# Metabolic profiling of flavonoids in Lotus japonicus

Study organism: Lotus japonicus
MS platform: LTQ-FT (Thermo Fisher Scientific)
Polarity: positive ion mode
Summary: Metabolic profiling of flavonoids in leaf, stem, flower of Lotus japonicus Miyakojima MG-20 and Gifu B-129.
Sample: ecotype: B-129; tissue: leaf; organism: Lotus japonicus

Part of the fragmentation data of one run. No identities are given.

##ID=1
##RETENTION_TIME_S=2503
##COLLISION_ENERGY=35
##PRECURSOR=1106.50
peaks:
1046.27[27%]
1061.67[24%]
1069.72[24%]
1071.24[25%]
1073.08[26%]
1074.06[23%]
1074.30[24%]
1075.77[32%]
1077.52[25%]
1083.49[36%]
1085.73[38%]
1086.16[21%]
1086.47[42%]
1086.64[55%]
1087.49[31%]
1087.74[22%]
1088.03[40%]
1088.47[100%]
1089.00[51%]
1089.41[26%]
1089.87[21%]
1090.39[21%]

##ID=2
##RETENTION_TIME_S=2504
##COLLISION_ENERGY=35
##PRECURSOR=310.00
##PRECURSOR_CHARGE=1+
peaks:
176.95[26%]
178.01[5%]
179.97[4%]
201.86[14%]
202.96[5%]
203.86[22%]
207.98[5%]
209.03[10%]
210.07[5%]
210.99[4%]
224.79[5%]
243.99[34%]
244.95[19%]
245.95[67%]
246.91[18%]
266.89[8%]
267.81[61%]
268.80[7%]
280.86[16%]
281.27[5%]
281.90[100%]
282.87[10%]

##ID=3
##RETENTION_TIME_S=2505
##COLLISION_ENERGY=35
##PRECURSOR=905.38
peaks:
587.09[14%]
829.94[19%]
872.01[14%]
872.70[15%]
874.10[16%]
874.45[17%]
875.28[15%]
877.75[13%]
877.95[14%]
881.81[37%]
882.48[20%]
886.02[18%]
887.09[31%]
888.14[67%]
888.77[34%]
889.08[36%]
889.43[35%]
889.81[100%]
890.11[60%]
890.53[30%]
890.93[35%]
891.59[14%]

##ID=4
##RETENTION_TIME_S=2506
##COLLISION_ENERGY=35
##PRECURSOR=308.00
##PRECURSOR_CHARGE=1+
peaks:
144.96[3%]
166.84[2%]
174.94[12%]
176.90[24%]
179.83[5%]
180.00[5%]
201.90[32%]
202.82[4%]
207.94[9%]
208.83[15%]
209.03[14%]
215.87[2%]
222.84[3%]
243.99[90%]
244.55[2%]
245.00[31%]
245.96[5%]
265.89[68%]
266.90[9%]
267.95[2%]
279.91[100%]
280.95[13%]

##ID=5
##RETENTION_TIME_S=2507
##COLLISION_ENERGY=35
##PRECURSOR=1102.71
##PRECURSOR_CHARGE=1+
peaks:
485.04[10%]
485.27[8%]
486.10[11%]
607.28[8%]
647.00[13%]
647.27[26%]
648.21[8%]
665.23[100%]
666.23[41%]
667.22[8%]
834.14[12%]
892.19[14%]
892.36[15%]
893.26[10%]
1043.16[25%]
1043.45[28%]
1043.91[7%]
1044.33[22%]
1083.37[15%]
1083.59[22%]
1084.51[19%]
1084.80[7%]

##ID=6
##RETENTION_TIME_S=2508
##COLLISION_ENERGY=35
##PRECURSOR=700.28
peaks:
275.13[17%]
286.99[17%]
303.08[29%]
320.65[21%]
320.97[48%]
338.81[52%]
356.64[69%]
356.96[66%]
502.95[17%]
518.24[74%]
518.70[100%]
523.10[24%]
525.18[18%]
654.83[17%]
655.05[20%]
664.26[17%]
666.66[16%]
680.88[49%]
681.15[46%]
681.98[42%]
682.80[42%]
683.18[30%]

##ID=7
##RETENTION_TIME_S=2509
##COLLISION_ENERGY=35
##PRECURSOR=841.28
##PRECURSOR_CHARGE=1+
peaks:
287.04[100%]
432.96[97%]
594.64[17%]
594.91[22%]
659.11[10%]
660.14[6%]
662.98[7%]
663.22[5%]
677.00[9%]
678.03[6%]
679.55[5%]
702.72[5%]
710.63[7%]
711.21[8%]
797.00[11%]
821.02[15%]
821.26[14%]
821.66[8%]
821.96[7%]
822.23[12%]
823.02[13%]
824.37[9%]

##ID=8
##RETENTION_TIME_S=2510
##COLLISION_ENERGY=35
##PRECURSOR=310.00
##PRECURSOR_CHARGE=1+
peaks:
174.89[7%]
177.00[29%]
177.98[3%]
201.86[13%]
202.87[5%]
203.90[23%]
208.05[8%]
209.03[12%]
210.98[5%]
224.91[4%]
239.91[4%]
243.92[37%]
244.97[20%]
245.95[64%]
246.91[16%]
266.83[7%]
267.82[62%]
268.81[8%]
280.93[14%]
281.92[100%]
282.92[15%]
291.04[4%]

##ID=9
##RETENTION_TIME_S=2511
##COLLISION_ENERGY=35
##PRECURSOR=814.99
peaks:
241.96[8%]
307.02[5%]
338.99[8%]
343.83[13%]
345.94[19%]
437.87[86%]
438.92[14%]
439.91[100%]
440.86[10%]
441.83[20%]
455.47[7%]
457.40[6%]
531.91[15%]
533.91[13%]
616.79[5%]
617.00[6%]
618.99[8%]
737.82[6%]
738.18[6%]
738.71[5%]
795.01[5%]
796.23[6%]

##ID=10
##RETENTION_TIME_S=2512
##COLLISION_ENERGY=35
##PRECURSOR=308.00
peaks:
174.92[11%]
175.89[2%]
176.92[12%]
180.01[4%]
201.87[28%]
202.68[2%]
202.91[2%]
207.92[9%]
208.96[9%]
215.99[4%]
237.81[4%]
237.99[2%]
243.93[86%]
245.00[22%]
245.49[2%]
246.00[5%]
265.86[52%]
266.85[6%]
279.91[100%]
280.87[6%]
281.08[6%]
281.91[5%]

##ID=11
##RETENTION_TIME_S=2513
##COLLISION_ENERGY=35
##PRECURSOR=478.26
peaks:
177.10[5%]
194.94[5%]
213.04[7%]
248.95[2%]
315.08[3%]
379.13[3%]
395.08[3%]
407.11[5%]
424.91[4%]
425.20[7%]
432.91[2%]
434.95[3%]
437.91[100%]
439.01[3%]
442.83[48%]
455.01[6%]
455.24[8%]
455.54[7%]
459.12[3%]
460.81[49%]
468.10[4%]
469.02[3%]

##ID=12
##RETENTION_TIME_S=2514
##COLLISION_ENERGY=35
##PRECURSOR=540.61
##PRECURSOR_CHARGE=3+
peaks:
404.63[4%]
491.13[10%]
491.51[10%]
491.93[3%]
492.11[3%]
497.65[6%]
498.17[4%]
509.54[14%]
509.91[10%]
510.32[2%]
520.98[4%]
523.02[4%]
525.28[3%]
525.55[9%]
525.98[3%]
679.77[5%]
680.19[3%]
680.86[2%]
736.27[100%]
736.81[70%]
737.22[38%]
737.77[7%]

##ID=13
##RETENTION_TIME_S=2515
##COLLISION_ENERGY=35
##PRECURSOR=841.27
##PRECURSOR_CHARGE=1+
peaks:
287.07[88%]
432.96[100%]
594.55[10%]
594.86[17%]
659.05[9%]
664.09[7%]
677.00[9%]
710.77[8%]
711.23[10%]
765.22[10%]
767.81[20%]
794.86[8%]
797.16[8%]
820.29[8%]
820.86[15%]
821.14[13%]
821.61[8%]
822.07[19%]
823.25[11%]
823.57[14%]
824.02[10%]
824.29[7%]

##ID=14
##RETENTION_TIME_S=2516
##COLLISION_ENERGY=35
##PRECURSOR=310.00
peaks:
174.96[5%]
176.92[19%]
201.94[11%]
202.89[5%]
203.87[18%]
207.95[6%]
208.97[6%]
210.01[8%]
211.08[5%]
239.83[5%]
243.99[29%]
245.04[19%]
246.00[66%]
246.97[18%]
266.79[4%]
267.90[59%]
268.79[5%]
278.97[4%]
280.96[16%]
281.91[100%]
282.88[12%]
283.17[8%]

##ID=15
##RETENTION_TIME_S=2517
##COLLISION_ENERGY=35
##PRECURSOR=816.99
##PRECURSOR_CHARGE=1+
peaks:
241.83[7%]
242.02[8%]
243.90[8%]
339.05[8%]
343.87[23%]
345.86[21%]
437.86[56%]
438.84[15%]
439.78[100%]
440.73[13%]
441.86[46%]
443.85[11%]
455.40[7%]
457.67[7%]
531.79[9%]
531.99[8%]
533.79[9%]
534.02[10%]
535.95[12%]
785.31[7%]
786.89[8%]
797.15[11%]

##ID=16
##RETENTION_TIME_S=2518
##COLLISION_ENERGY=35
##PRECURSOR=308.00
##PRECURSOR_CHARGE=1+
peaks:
144.92[2%]
174.90[10%]
176.95[17%]
179.95[6%]
180.14[3%]
201.87[25%]
207.94[10%]
208.98[13%]
215.83[3%]
215.98[2%]
222.74[3%]
237.88[4%]
239.91[2%]
243.96[93%]
244.99[25%]
245.92[3%]
265.83[67%]
266.82[7%]
267.93[3%]
279.99[100%]
280.96[17%]
281.91[3%]

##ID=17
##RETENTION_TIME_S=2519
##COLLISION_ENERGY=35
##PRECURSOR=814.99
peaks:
241.96[9%]
343.91[18%]
345.89[14%]
437.91[82%]
438.80[15%]
438.99[16%]
439.87[100%]
440.91[11%]
441.90[18%]
455.56[6%]
463.04[12%]
531.87[16%]
533.87[12%]
535.79[7%]
616.93[9%]
618.91[8%]
765.13[7%]
794.06[7%]
794.91[13%]
795.18[19%]
795.98[9%]
796.22[10%]

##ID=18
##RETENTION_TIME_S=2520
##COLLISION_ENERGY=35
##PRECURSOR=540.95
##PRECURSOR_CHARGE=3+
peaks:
456.13[3%]
482.16[2%]
491.10[13%]
491.54[13%]
497.77[5%]
498.15[3%]
509.43[6%]
509.64[6%]
509.87[8%]
510.31[3%]
521.08[3%]
525.52[8%]
526.02[5%]
626.22[2%]
679.69[4%]
680.06[3%]
680.35[3%]
680.83[2%]
736.31[100%]
736.73[83%]
737.27[35%]
737.73[7%]

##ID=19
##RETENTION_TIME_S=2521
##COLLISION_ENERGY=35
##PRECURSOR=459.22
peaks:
134.91[10%]
175.06[13%]
193.03[14%]
211.08[100%]
211.90[4%]
212.10[6%]
370.05[3%]
382.94[4%]
397.00[7%]
413.04[10%]
417.69[3%]
418.73[4%]
423.07[21%]
423.91[4%]
424.12[3%]
427.03[3%]
440.11[6%]
440.26[6%]
440.74[11%]
440.94[11%]
442.21[6%]
449.64[3%]

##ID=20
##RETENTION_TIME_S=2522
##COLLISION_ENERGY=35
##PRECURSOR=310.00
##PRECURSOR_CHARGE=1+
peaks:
176.95[18%]
201.86[12%]
202.81[5%]
203.92[22%]
204.86[3%]
207.95[4%]
208.17[3%]
208.99[14%]
209.94[5%]
239.91[5%]
243.92[26%]
244.96[20%]
245.96[65%]
246.93[17%]
266.78[5%]
266.98[4%]
267.82[62%]
268.64[5%]
268.86[8%]
281.05[14%]
281.91[100%]
282.95[12%]

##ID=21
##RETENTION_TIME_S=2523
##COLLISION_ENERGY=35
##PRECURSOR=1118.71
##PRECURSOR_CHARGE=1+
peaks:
784.12[35%]
810.68[34%]
810.94[34%]
822.50[61%]
823.36[32%]
1012.43[36%]
1023.67[37%]
1051.97[40%]
1062.96[36%]
1075.91[36%]
1080.46[37%]
1081.50[66%]
1095.66[47%]
1096.55[78%]
1096.75[52%]
1097.02[43%]
1098.99[46%]
1099.21[44%]
1100.90[57%]
1101.43[65%]
1101.64[66%]
1103.58[100%]

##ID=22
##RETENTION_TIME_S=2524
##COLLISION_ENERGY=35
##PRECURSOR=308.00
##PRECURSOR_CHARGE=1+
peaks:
174.90[11%]
176.96[12%]
180.00[6%]
201.92[38%]
202.83[3%]
207.99[8%]
208.92[11%]
209.08[12%]
210.01[3%]
215.93[3%]
222.92[4%]
237.80[5%]
244.00[95%]
244.98[23%]
245.95[4%]
265.92[64%]
266.95[7%]
279.99[100%]
280.97[9%]
289.03[2%]
289.19[2%]
293.98[2%]

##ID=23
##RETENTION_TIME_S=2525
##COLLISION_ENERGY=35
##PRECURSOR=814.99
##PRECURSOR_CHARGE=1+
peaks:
241.93[9%]
343.89[14%]
345.93[15%]
437.94[85%]
438.92[13%]
439.91[100%]
440.82[12%]
440.99[12%]
441.87[23%]
455.51[7%]
457.54[6%]
457.80[6%]
531.88[14%]
533.89[17%]
616.89[5%]
618.97[5%]
621.02[5%]
737.85[5%]
783.91[5%]
795.13[9%]
796.05[7%]
797.14[7%]

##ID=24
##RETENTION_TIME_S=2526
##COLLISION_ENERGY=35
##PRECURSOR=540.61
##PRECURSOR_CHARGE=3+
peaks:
456.04[2%]
491.30[12%]
497.72[5%]
498.12[2%]
509.57[12%]
510.11[3%]
520.88[2%]
525.41[7%]
525.77[4%]
526.14[2%]
529.54[2%]
530.13[2%]
555.12[2%]
582.52[4%]
626.20[2%]
679.82[4%]
680.10[3%]
680.26[4%]
736.40[100%]
736.76[74%]
737.25[23%]
737.80[2%]

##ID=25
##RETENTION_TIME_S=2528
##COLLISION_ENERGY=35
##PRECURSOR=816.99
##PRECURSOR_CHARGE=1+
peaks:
241.97[9%]
244.00[6%]
343.91[15%]
345.92[22%]
347.88[6%]
437.91[54%]
438.83[7%]
439.86[100%]
440.85[14%]
441.85[41%]
443.73[5%]
443.95[6%]
455.43[7%]
457.61[5%]
459.60[5%]
531.86[6%]
532.12[5%]
533.99[18%]
535.90[5%]
619.07[8%]
786.38[6%]
797.09[5%]

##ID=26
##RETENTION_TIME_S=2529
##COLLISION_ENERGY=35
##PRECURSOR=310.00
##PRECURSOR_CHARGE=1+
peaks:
174.87[4%]
176.90[23%]
177.96[5%]
201.87[12%]
203.05[4%]
203.91[28%]
208.04[7%]
208.93[8%]
209.96[5%]
210.99[6%]
217.91[4%]
224.89[5%]
243.95[35%]
245.02[21%]
245.99[65%]
246.96[24%]
266.87[8%]
267.83[59%]
268.82[5%]
280.89[15%]
281.82[100%]
282.83[11%]

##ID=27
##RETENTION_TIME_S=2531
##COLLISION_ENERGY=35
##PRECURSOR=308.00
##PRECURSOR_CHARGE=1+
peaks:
144.90[3%]
174.88[18%]
177.00[17%]
179.99[7%]
201.85[36%]
202.84[3%]
207.98[9%]
209.04[12%]
215.86[3%]
215.99[2%]
222.87[2%]
237.91[5%]
243.99[100%]
244.95[22%]
261.09[2%]
265.81[70%]
266.84[6%]
267.78[2%]
279.91[95%]
280.96[12%]
281.92[4%]
289.09[3%]

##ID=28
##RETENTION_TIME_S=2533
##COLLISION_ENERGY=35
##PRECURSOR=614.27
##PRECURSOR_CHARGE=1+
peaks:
248.64[5%]
302.87[3%]
388.85[5%]
399.14[5%]
400.20[4%]
402.52[6%]
402.90[17%]
406.64[12%]
406.85[12%]
420.15[7%]
420.76[19%]
424.73[100%]
425.53[3%]
437.10[4%]
450.09[6%]
451.11[5%]
569.17[5%]
578.34[6%]
578.77[7%]
594.99[4%]
595.27[6%]
596.65[56%]

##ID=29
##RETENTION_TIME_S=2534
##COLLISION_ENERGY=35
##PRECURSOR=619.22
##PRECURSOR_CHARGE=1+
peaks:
356.95[2%]
399.09[97%]
400.13[22%]
430.39[3%]
443.13[100%]
444.12[29%]
471.90[3%]
532.91[4%]
533.19[2%]
534.04[2%]
540.49[2%]
575.09[88%]
576.07[25%]
581.06[2%]
582.91[2%]
593.72[2%]
599.03[2%]
600.28[3%]
601.10[6%]
602.15[2%]
602.39[2%]
602.67[3%]

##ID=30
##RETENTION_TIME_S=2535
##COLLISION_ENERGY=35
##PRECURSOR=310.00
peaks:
174.91[6%]
176.92[20%]
179.89[4%]
201.79[10%]
201.99[9%]
202.87[4%]
203.90[21%]
207.99[8%]
208.94[8%]
209.99[5%]
210.91[5%]
239.87[5%]
244.00[35%]
244.96[20%]
245.98[68%]
246.95[21%]
266.87[12%]
267.87[59%]
268.84[6%]
280.96[14%]
281.90[100%]
282.84[12%]
